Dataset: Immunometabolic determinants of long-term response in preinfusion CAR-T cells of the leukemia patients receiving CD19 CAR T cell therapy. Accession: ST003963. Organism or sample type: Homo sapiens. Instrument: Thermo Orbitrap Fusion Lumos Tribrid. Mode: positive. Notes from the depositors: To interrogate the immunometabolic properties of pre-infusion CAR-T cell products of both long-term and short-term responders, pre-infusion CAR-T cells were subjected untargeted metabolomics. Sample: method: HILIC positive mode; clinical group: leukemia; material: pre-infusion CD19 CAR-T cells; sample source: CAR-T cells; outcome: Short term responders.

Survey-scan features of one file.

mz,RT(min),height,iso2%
113.107,0.04,1.0e6,-
101.035,0.04,6.6e5,-
134.071,0.04,5.0e5,-
102.128,0.05,1.0e6,-
95.060,0.05,1.0e6,-
74.060,0.05,8.9e5,-
137.082,0.05,8.4e5,-
109.076,0.05,6.0e5,-
76.039,0.05,5.8e5,-
87.092,0.05,5.2e5,-
102.091,0.05,5.1e5,-
86.084,0.05,4.9e5,-
228.232,0.05,4.6e5,-
119.081,0.05,4.4e5,-
103.087,0.05,4.4e5,-
206.140,0.05,3.6e5,-
230.175,0.05,3.0e5,-
217.105,0.05,2.9e5,-
256.130,0.05,2.9e5,-
345.246,0.05,2.8e5,-
128.118,0.05,2.7e5,-
377.218,0.05,2.0e5,-
219.135,0.05,1.8e5,-
168.102,0.05,1.7e5,-
169.097,0.05,1.6e5,-
104.071,0.05,1.6e5,-
254.115,0.05,1.5e5,-
194.118,0.05,1.5e5,-
173.092,0.05,1.4e5,-
191.093,0.05,1.4e5,-
268.131,0.05,1.3e5,-
114.103,0.05,1.3e5,-
127.123,0.05,1.2e5,-
196.004,0.06,2.4e5,-
131.081,0.06,2.3e5,-
169.170,0.06,1.8e5,-
282.279,0.06,1.4e5,-
185.092,0.06,1.4e5,-
210.112,0.06,1.2e5,-
213.112,0.06,1.2e5,-
